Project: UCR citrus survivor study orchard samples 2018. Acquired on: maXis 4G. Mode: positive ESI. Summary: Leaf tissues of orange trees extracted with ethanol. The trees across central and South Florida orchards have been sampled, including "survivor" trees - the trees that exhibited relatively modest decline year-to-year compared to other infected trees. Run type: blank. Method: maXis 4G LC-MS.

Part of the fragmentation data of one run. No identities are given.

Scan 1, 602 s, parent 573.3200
peaks = [(81.030, 30), (105.076, 9), (113.098, 8), (123.041, 9), (183.102, 9), (194.993, 7), (198.071, 7), (209.113, 10), (211.016, 9), (226.088, 14), (230.906, 14), (243.174, 28), (245.152, 7), (249.081, 9), (250.178, 13), (260.107, 9), (269.082, 9), (303.023, 7), (309.134, 6), (313.133, 10), (317.902, 6), (331.041, 8), (332.933, 12), (334.028, 9), (345.240, 100), (346.243, 12), (347.232, 9), (349.140, 90), (361.065, 6), (390.230, 7), (390.878, 6), (407.143, 7), (460.189, 6), (491.712, 9), (549.096, 7), (570.519, 7)]

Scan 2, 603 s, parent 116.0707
peaks = [(97.952, 5), (116.070, 100)]

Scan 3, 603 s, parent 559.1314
peaks = [(140.912, 3), (154.932, 4), (158.109, 3), (176.986, 3), (199.010, 4), (207.035, 4), (225.040, 3), (237.109, 4), (239.122, 5), (259.095, 3), (267.119, 3), (281.078, 3), (281.133, 4), (287.905, 3), (293.206, 3), (295.159, 3), (305.033, 5), (327.053, 4), (327.162, 7), (329.078, 4), (335.145, 6), (341.174, 4), (349.235, 3), (366.048, 3), (371.098, 4), (393.328, 3), (395.786, 4), (404.313, 4), (424.899, 4), (428.145, 4), (442.948, 3), (483.312, 3), (486.873, 4), (552.044, 4), (557.299, 3), (559.134, 100)]

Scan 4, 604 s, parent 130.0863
peaks = [(84.081, 15), (85.007, 15), (86.097, 15), (97.010, 11), (109.018, 6), (115.046, 10), (130.084, 100)]

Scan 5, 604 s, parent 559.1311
peaks = [(95.085, 2), (125.059, 1), (135.011, 1), (160.072, 1), (181.082, 1), (210.159, 1), (214.129, 1), (223.056, 1), (223.177, 1), (224.061, 2), (225.052, 3), (265.108, 1), (285.003, 1), (328.163, 1), (329.118, 1), (335.136, 1), (354.871, 1), (357.065, 1), (358.069, 1), (366.832, 1), (371.107, 1), (373.102, 2), (374.101, 1), (442.721, 2), (445.364, 1), (472.108, 1), (485.214, 1), (485.800, 1), (487.173, 1), (502.493, 1), (505.365, 1), (537.535, 1), (556.281, 2), (557.297, 2), (557.434, 1), (559.132, 100)]

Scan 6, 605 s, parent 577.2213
peaks = [(81.032, 4), (188.028, 5), (198.998, 5), (199.113, 6), (210.021, 4), (231.088, 5), (250.171, 5), (251.069, 16), (252.078, 5), (255.121, 5), (265.108, 5), (266.086, 6), (282.088, 5), (299.351, 4), (321.148, 9), (321.244, 4), (346.242, 5), (346.910, 5), (349.140, 100), (350.145, 25), (351.143, 4), (363.178, 4), (368.053, 4), (371.171, 4), (378.999, 5), (397.220, 5), (406.115, 6), (427.134, 5), (430.152, 5), (439.804, 5), (450.030, 4), (501.387, 4), (505.534, 5), (529.234, 5), (537.038, 4), (575.100, 13)]

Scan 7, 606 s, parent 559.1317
peaks = [(81.031, 1), (137.095, 1), (157.017, 1), (183.038, 1), (196.866, 1), (200.009, 1), (223.073, 1), (227.021, 1), (228.021, 1), (229.122, 1), (231.107, 1), (232.057, 1), (263.973, 1), (268.996, 3), (286.007, 1), (287.078, 1), (293.137, 1), (298.054, 1), (318.235, 1), (321.142, 1), (321.230, 1), (344.059, 1), (350.145, 2), (350.957, 1), (357.062, 1), (359.083, 1), (372.913, 1), (375.048, 1), (413.799, 1), (414.853, 1), (447.174, 1), (451.122, 1), (501.211, 2), (519.016, 1), (525.537, 2), (559.133, 100)]

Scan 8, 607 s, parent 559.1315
peaks = [(133.081, 3), (137.005, 3), (137.054, 3), (163.147, 3), (181.088, 4), (203.036, 3), (229.087, 3), (237.110, 3), (240.841, 3), (259.092, 4), (260.950, 3), (268.001, 3), (275.018, 3), (304.271, 3), (310.140, 4), (313.156, 3), (322.089, 3), (332.021, 3), (332.983, 3), (333.201, 3), (335.164, 4), (338.106, 3), (349.139, 3), (357.083, 4), (371.778, 3), (384.115, 4), (392.102, 4), (420.965, 3), (424.738, 3), (431.884, 4), (487.013, 3), (511.198, 3), (539.025, 3), (556.287, 4), (557.384, 3), (559.131, 100)]

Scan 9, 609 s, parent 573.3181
peaks = [(81.031, 10), (99.042, 11), (115.964, 12), (121.100, 11), (123.115, 10), (132.989, 11), (137.095, 13), (165.161, 11), (173.135, 10), (175.150, 10), (181.085, 11), (183.094, 15), (230.089, 11), (241.041, 12), (243.170, 17), (251.063, 20), (259.135, 11), (273.147, 12), (292.076, 15), (327.181, 10), (344.048, 11), (345.242, 61), (346.241, 31), (349.100, 10), (349.144, 100), (350.145, 11), (361.112, 17), (379.081, 11), (381.204, 10), (443.236, 11), (478.098, 12), (553.130, 14), (570.256, 12), (571.208, 11), (571.254, 10), (571.309, 10)]

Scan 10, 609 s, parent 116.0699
peaks = [(115.067, 6), (115.960, 22), (116.023, 5), (116.070, 100)]

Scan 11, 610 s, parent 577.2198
peaks = [(82.037, 4), (82.940, 4), (123.081, 4), (202.021, 5), (203.186, 3), (209.087, 4), (229.085, 5), (237.072, 4), (243.126, 4), (244.176, 16), (247.148, 3), (252.066, 4), (257.050, 3), (257.259, 4), (273.916, 4), (310.310, 3), (321.071, 4), (321.148, 18), (322.146, 6), (330.151, 5), (335.091, 4), (345.241, 8), (346.255, 11), (349.144, 100), (349.241, 4), (350.146, 18), (352.205, 4), (382.852, 4), (391.072, 3), (406.874, 4), (465.175, 4), (475.959, 5), (509.287, 5), (541.183, 3), (575.267, 4), (575.494, 5)]

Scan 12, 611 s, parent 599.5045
peaks = [(81.033, 19), (83.087, 23), (97.062, 17), (123.040, 13), (160.121, 14), (165.090, 19), (174.140, 12), (214.926, 21), (223.055, 14), (223.130, 12), (229.085, 12), (243.064, 13), (243.170, 56), (251.073, 18), (253.112, 15), (258.856, 13), (281.090, 12), (281.135, 12), (305.134, 14), (345.238, 100), (346.246, 21), (349.138, 17), (369.082, 11), (369.114, 16), (369.184, 20), (405.114, 15), (409.181, 12), (430.838, 13), (437.262, 14), (472.121, 16), (544.439, 12), (572.365, 14), (580.107, 12), (597.354, 14), (597.607, 17), (599.506, 33)]

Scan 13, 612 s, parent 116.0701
peaks = [(115.039, 7), (115.065, 6), (115.965, 22), (116.069, 100)]

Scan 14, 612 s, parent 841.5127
peaks = [(128.951, 12), (137.924, 18), (155.070, 13), (169.019, 12), (184.882, 19), (195.060, 12), (217.859, 11), (249.008, 12), (271.098, 12), (278.693, 19), (325.108, 14), (328.185, 14), (337.138, 14), (341.314, 14), (355.212, 12), (361.790, 11), (363.022, 12), (365.308, 16), (411.141, 11), (424.774, 17), (469.164, 20), (479.274, 12), (491.275, 12), (511.200, 12), (525.470, 14), (528.277, 12), (535.804, 12), (570.933, 12), (602.766, 12), (615.502, 22), (646.798, 20), (714.075, 15), (782.687, 14), (804.934, 12), (820.549, 14), (841.515, 100)]

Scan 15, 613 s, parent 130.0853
peaks = [(84.079, 74), (86.095, 6), (88.006, 25), (97.941, 8), (98.010, 10), (114.056, 11), (119.946, 13), (120.024, 14), (130.086, 100)]

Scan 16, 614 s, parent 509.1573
peaks = [(123.041, 4), (139.074, 3), (153.070, 4), (163.070, 3), (179.084, 4), (180.105, 4), (181.087, 4), (197.082, 6), (203.105, 4), (243.063, 5), (250.997, 5), (251.069, 65), (252.073, 7), (253.109, 4), (265.081, 4), (266.086, 4), (268.106, 5), (269.048, 5), (269.093, 7), (271.135, 4), (280.134, 11), (281.079, 100), (282.084, 13), (288.905, 4), (299.083, 13), (301.095, 4), (321.242, 4), (349.139, 3), (360.335, 3), (369.023, 4), (425.088, 5), (435.828, 5), (438.245, 3), (457.281, 5), (506.103, 3), (506.439, 4)]

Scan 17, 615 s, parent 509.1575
peaks = [(110.101, 6), (116.989, 9), (177.086, 6), (199.075, 5), (233.124, 6), (248.892, 6), (251.071, 55), (251.122, 6), (253.102, 5), (254.050, 6), (259.099, 7), (263.152, 7), (265.084, 13), (267.087, 5), (269.084, 7), (279.059, 6), (279.755, 5), (280.096, 6), (280.991, 12), (281.079, 100), (282.081, 10), (286.993, 10), (296.123, 5), (299.087, 15), (300.095, 5), (304.273, 5), (312.929, 6), (329.173, 5), (339.116, 6), (354.994, 5), (368.167, 5), (372.801, 6), (392.119, 11), (392.256, 5), (415.173, 5), (507.345, 9)]

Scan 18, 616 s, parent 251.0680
peaks = [(107.048, 50), (111.118, 63), (135.083, 77), (155.038, 52), (160.976, 58), (163.054, 77), (177.052, 81), (191.993, 48), (194.998, 48), (195.062, 100), (203.091, 47), (226.908, 95), (247.051, 42)]

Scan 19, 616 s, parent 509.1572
peaks = [(90.974, 3), (135.047, 4), (155.069, 5), (171.031, 5), (181.084, 4), (185.899, 5), (230.095, 3), (251.026, 4), (251.067, 56), (252.063, 4), (253.143, 11), (259.728, 4), (262.123, 4), (265.111, 3), (266.083, 4), (267.097, 5), (269.077, 4), (280.927, 4), (281.079, 100), (282.085, 37), (297.164, 3), (299.056, 4), (299.090, 19), (300.091, 5), (322.181, 4), (349.137, 7), (367.171, 4), (378.300, 4), (381.293, 7), (386.112, 4), (396.102, 4), (403.185, 3), (409.253, 5), (475.419, 4), (485.187, 4), (507.248, 5)]

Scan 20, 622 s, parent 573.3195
peaks = [(107.085, 5), (119.083, 6), (121.100, 5), (125.056, 13), (148.975, 5), (183.083, 5), (205.066, 4), (215.180, 5), (220.052, 4), (229.047, 5), (229.081, 4), (229.110, 4), (239.095, 8), (243.172, 34), (251.080, 4), (251.122, 6), (255.116, 6), (258.094, 4), (267.103, 4), (273.171, 4), (300.873, 6), (313.270, 5), (317.245, 6), (327.153, 5), (345.245, 54), (346.244, 5), (349.140, 100), (350.143, 20), (351.054, 5), (378.190, 7), (389.164, 5), (456.132, 6), (487.023, 5), (488.021, 8), (544.005, 6), (571.345, 4)]

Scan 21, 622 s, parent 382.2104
peaks = [(93.071, 7), (94.039, 9), (119.039, 9), (130.156, 6), (137.053, 8), (145.070, 9), (149.008, 8), (158.071, 8), (159.046, 10), (161.093, 8), (207.206, 7), (213.056, 10), (215.037, 8), (227.106, 7), (228.040, 8), (229.066, 10), (243.101, 8), (245.078, 15), (246.079, 6), (251.121, 8), (257.011, 6), (257.082, 46), (259.992, 6), (265.082, 9), (271.095, 59), (281.812, 7), (285.144, 14), (293.134, 13), (298.110, 9), (305.209, 8), (313.145, 100), (314.147, 41), (339.083, 8), (349.032, 6), (379.054, 9), (380.125, 8)]

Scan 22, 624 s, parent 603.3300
peaks = [(81.033, 7), (81.074, 12), (125.056, 10), (135.114, 9), (144.000, 10), (147.118, 16), (150.996, 9), (169.018, 8), (170.995, 9), (180.069, 8), (197.049, 8), (197.081, 7), (223.054, 8), (243.171, 10), (243.855, 8), (244.176, 8), (253.095, 10), (281.099, 11), (299.091, 19), (300.107, 11), (315.096, 8), (324.833, 8), (328.962, 8), (345.243, 55), (346.245, 16), (349.037, 8), (349.141, 100), (350.140, 16), (356.909, 12), (361.237, 9), (370.024, 9), (375.177, 7), (379.225, 10), (493.088, 9), (518.760, 9), (555.680, 10)]

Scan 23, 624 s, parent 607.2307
peaks = [(90.971, 2), (125.058, 5), (243.168, 3), (277.141, 3), (281.079, 11), (282.076, 3), (302.154, 2), (302.251, 2), (345.240, 6), (346.240, 4), (347.244, 4), (349.141, 100), (350.144, 21), (461.243, 3), (484.962, 2), (541.933, 2), (548.633, 2), (605.274, 3), (605.440, 2)]

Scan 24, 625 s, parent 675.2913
peaks = [(113.060, 3), (115.941, 3), (220.857, 4), (224.075, 4), (263.238, 5), (270.874, 4), (299.263, 4), (308.154, 3), (311.261, 3), (320.254, 5), (321.124, 5), (330.110, 3), (339.976, 4), (343.007, 4), (345.245, 6), (346.240, 13), (349.092, 3), (349.143, 100), (350.148, 24), (351.142, 4), (352.094, 4), (353.184, 4), (367.163, 4), (371.742, 4), (379.325, 4), (385.091, 4), (395.344, 5), (408.020, 4), (439.062, 4), (466.084, 3), (500.940, 4), (533.705, 4), (542.046, 3), (550.483, 5), (658.485, 6), (673.392, 3)]

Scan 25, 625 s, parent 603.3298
peaks = [(107.084, 7), (125.056, 8), (137.091, 4), (154.998, 4), (165.088, 7), (175.029, 4), (183.096, 8), (197.085, 5), (207.059, 5), (243.058, 4), (243.173, 31), (255.073, 6), (272.067, 5), (278.038, 4), (281.077, 8), (283.128, 4), (291.059, 7), (295.861, 4), (299.082, 7), (310.954, 5), (317.104, 5), (321.019, 4), (327.140, 5), (333.030, 5), (344.959, 4), (345.242, 27), (346.029, 4), (346.244, 17), (349.141, 100), (350.154, 8), (353.133, 5), (367.144, 5), (377.161, 4), (488.777, 5), (533.131, 6), (600.507, 5)]

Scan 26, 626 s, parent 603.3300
peaks = [(81.032, 4), (86.111, 6), (90.975, 7), (91.053, 4), (107.085, 7), (125.035, 4), (125.056, 14), (139.109, 4), (143.067, 8), (163.153, 6), (184.992, 4), (193.049, 4), (197.115, 4), (229.092, 4), (243.183, 4), (244.174, 3), (279.930, 3), (287.158, 4), (292.203, 4), (306.211, 5), (309.164, 3), (311.190, 4), (312.147, 4), (334.205, 3), (334.245, 5), (339.119, 4), (342.984, 5), (345.237, 13), (346.226, 8), (347.727, 4), (349.142, 100), (350.138, 4), (376.327, 5), (379.134, 4), (420.985, 4), (600.510, 4)]

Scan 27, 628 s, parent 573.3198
peaks = [(81.030, 8), (125.056, 8), (140.081, 9), (169.050, 6), (173.134, 10), (177.053, 8), (184.890, 6), (243.169, 16), (244.176, 8), (251.068, 13), (257.017, 9), (261.179, 7), (311.150, 6), (313.157, 9), (315.048, 6), (328.155, 6), (334.240, 6), (335.167, 6), (338.789, 6), (345.246, 100), (346.251, 10), (348.316, 10), (349.142, 94), (354.059, 11), (357.151, 7), (361.064, 6), (370.060, 10), (381.186, 6), (403.128, 6), (425.358, 7), (486.110, 10), (486.998, 8), (529.009, 9), (530.964, 6), (553.301, 8), (567.954, 7)]

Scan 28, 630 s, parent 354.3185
peaks = [(77.009, 34), (84.960, 14), (85.099, 26), (86.050, 17), (97.041, 11), (117.074, 24), (141.022, 16), (143.088, 12), (147.083, 11), (159.030, 21), (161.091, 15), (161.136, 12), (171.097, 15), (173.003, 17), (180.076, 13), (195.110, 18), (229.090, 14), (238.049, 20), (249.179, 16), (258.011, 15), (265.105, 11), (266.127, 10), (279.157, 13), (283.971, 13), (291.823, 11), (294.910, 12), (313.291, 60), (314.295, 12), (323.180, 25), (326.159, 17), (331.255, 14), (331.303, 100), (332.309, 37), (332.708, 15), (350.058, 13), (351.305, 11)]

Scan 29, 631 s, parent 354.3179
peaks = [(77.004, 10), (82.961, 15), (105.052, 12), (113.081, 14), (121.067, 11), (123.041, 9), (147.088, 11), (153.086, 15), (164.132, 17), (173.098, 11), (187.053, 15), (208.103, 13), (211.093, 14), (213.045, 12), (221.215, 13), (224.889, 16), (277.139, 11), (295.283, 10), (313.289, 28), (314.297, 11), (326.138, 8), (330.681, 13), (331.210, 8), (331.301, 100), (332.301, 29), (334.028, 12), (339.118, 13), (348.150, 8), (349.057, 5), (349.944, 7), (350.106, 8), (352.145, 20), (354.313, 11)]

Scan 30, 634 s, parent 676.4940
peaks = [(109.097, 5), (122.095, 4), (125.135, 5), (127.018, 5), (137.132, 5), (153.055, 5), (158.052, 5), (189.016, 4), (244.849, 4), (262.255, 21), (281.187, 5), (305.002, 5), (307.119, 4), (308.143, 4), (320.260, 7), (321.257, 4), (349.141, 100), (350.147, 15), (351.160, 8), (356.970, 4), (357.142, 4), (369.127, 4), (387.031, 4), (388.066, 4), (435.055, 4), (448.356, 5), (451.206, 5), (471.436, 4), (509.275, 4), (532.450, 10), (549.483, 6), (550.496, 14), (551.492, 7), (573.198, 5), (658.475, 7), (659.489, 7)]

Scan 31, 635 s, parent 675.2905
peaks = [(77.038, 5), (86.016, 5), (95.073, 5), (121.065, 4), (136.109, 4), (149.100, 4), (152.076, 4), (165.088, 4), (196.105, 5), (219.213, 4), (229.078, 5), (243.075, 5), (243.185, 6), (252.127, 4), (262.254, 26), (263.262, 15), (264.265, 5), (267.118, 4), (320.254, 9), (321.129, 5), (322.159, 6), (349.142, 100), (350.138, 21), (351.139, 8), (351.172, 7), (426.235, 5), (491.265, 5), (532.471, 9), (550.479, 11), (551.480, 7), (564.294, 4), (569.436, 4), (614.276, 5), (658.474, 35), (659.473, 7), (672.459, 5)]

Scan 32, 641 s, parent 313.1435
peaks = [(83.873, 15), (89.015, 11), (116.984, 16), (139.005, 10), (149.057, 8), (182.089, 13), (185.055, 12), (187.039, 11), (200.048, 20), (201.049, 13), (204.001, 15), (211.098, 18), (213.058, 34), (228.042, 14), (232.025, 8), (241.051, 17), (253.106, 13), (257.083, 13), (257.093, 15), (258.008, 15), (258.088, 11), (271.091, 18), (276.876, 9), (279.988, 9), (282.203, 16), (283.087, 12), (291.083, 16), (311.145, 48), (311.314, 13), (313.141, 100)]

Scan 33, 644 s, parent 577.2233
peaks = [(95.081, 8), (109.106, 8), (125.054, 10), (138.052, 8), (163.039, 7), (179.144, 6), (183.096, 7), (185.063, 6), (217.039, 8), (219.100, 10), (229.087, 8), (244.848, 8), (251.064, 9), (251.129, 7), (252.935, 6), (253.081, 8), (305.166, 7), (319.058, 10), (320.224, 6), (321.148, 6), (323.147, 13), (345.232, 9), (346.251, 11), (349.143, 100), (350.148, 35), (351.154, 6), (372.883, 7), (404.074, 10), (457.385, 7), (475.358, 11), (499.735, 8), (508.088, 12), (510.961, 10), (573.514, 10), (575.163, 7), (575.525, 14)]

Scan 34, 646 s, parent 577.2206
peaks = [(99.077, 5), (145.017, 4), (155.007, 6), (159.113, 5), (197.868, 5), (229.081, 4), (243.174, 15), (244.175, 8), (248.092, 5), (265.089, 6), (276.173, 4), (279.906, 5), (283.858, 4), (295.130, 5), (303.056, 5), (317.148, 5), (321.146, 9), (323.108, 4), (335.268, 4), (345.235, 5), (346.257, 5), (347.242, 4), (349.091, 8), (349.140, 100), (349.280, 4), (350.143, 25), (352.972, 4), (367.155, 7), (387.853, 4), (406.869, 4), (411.210, 4), (418.148, 4), (435.664, 4), (574.486, 11), (575.422, 7), (575.514, 19)]

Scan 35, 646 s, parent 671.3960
peaks = [(81.032, 12), (82.063, 11), (85.030, 10), (125.058, 38), (173.017, 10), (173.822, 11), (179.103, 14), (184.879, 12), (219.209, 12), (243.179, 11), (244.174, 13), (245.034, 13), (261.830, 14), (262.248, 27), (262.922, 15), (264.138, 10), (291.128, 13), (295.149, 10), (301.121, 12), (312.129, 12), (327.170, 11), (345.244, 30), (346.242, 25), (349.142, 100), (350.144, 36), (353.065, 12), (367.152, 12), (422.817, 13), (492.231, 14), (566.053, 12), (603.421, 10), (625.312, 11), (658.565, 12), (662.548, 11), (669.132, 10), (669.348, 13)]

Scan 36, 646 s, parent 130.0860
peaks = [(84.081, 20), (120.024, 14), (130.084, 100)]

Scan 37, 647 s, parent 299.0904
peaks = [(93.067, 8), (113.021, 12), (115.975, 5), (135.061, 10), (147.042, 21), (148.939, 11), (151.148, 7), (163.041, 11), (175.039, 100), (176.042, 13), (183.079, 9), (184.889, 11), (189.059, 13), (193.087, 10), (213.057, 35), (213.892, 8), (214.060, 24), (215.889, 11), (228.078, 12), (231.069, 6), (231.103, 56), (232.104, 8), (238.224, 8), (261.118, 6), (266.089, 14), (269.097, 8), (283.088, 13), (284.290, 9), (297.243, 6)]

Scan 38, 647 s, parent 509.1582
peaks = [(123.042, 9), (123.081, 11), (124.854, 9), (125.059, 8), (135.085, 9), (176.937, 9), (181.082, 9), (194.009, 9), (198.058, 14), (212.957, 13), (213.039, 9), (221.117, 8), (250.177, 9), (251.066, 55), (256.273, 11), (265.076, 9), (281.078, 100), (281.133, 17), (282.079, 23), (289.021, 13), (292.122, 13), (298.352, 13), (299.092, 14), (300.095, 11), (316.995, 9), (331.961, 10), (339.284, 9), (342.389, 9), (346.870, 9), (353.180, 10), (361.182, 9), (405.266, 12), (425.207, 11), (446.812, 10), (507.212, 10), (507.256, 14)]

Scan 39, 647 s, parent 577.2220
peaks = [(82.027, 9), (93.068, 8), (99.082, 13), (123.042, 9), (137.094, 8), (153.057, 10), (164.925, 10), (192.812, 8), (196.106, 9), (214.056, 12), (244.174, 14), (250.175, 8), (251.069, 18), (252.125, 14), (253.150, 8), (267.008, 10), (322.066, 9), (326.300, 10), (339.174, 10), (341.143, 8), (349.142, 100), (350.142, 19), (352.134, 10), (354.277, 8), (381.119, 8), (385.208, 12), (460.181, 10), (480.276, 8), (507.699, 10), (517.285, 10), (517.423, 8), (574.543, 9), (575.192, 8), (575.266, 15), (575.316, 12), (577.221, 16)]

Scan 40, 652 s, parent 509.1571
peaks = [(111.961, 4), (116.899, 6), (131.070, 4), (139.039, 4), (177.052, 4), (178.058, 4), (197.073, 3), (207.810, 5), (209.077, 4), (211.098, 4), (213.076, 3), (228.052, 3), (235.129, 5), (235.912, 3), (251.068, 37), (252.072, 15), (256.263, 4), (259.095, 7), (265.088, 5), (267.112, 7), (267.911, 3), (269.096, 4), (281.078, 100), (282.085, 22), (283.112, 4), (283.273, 4), (292.105, 7), (293.153, 4), (299.089, 16), (322.946, 4), (323.147, 4), (341.194, 4), (402.123, 5), (488.965, 4), (506.463, 3), (507.167, 6)]
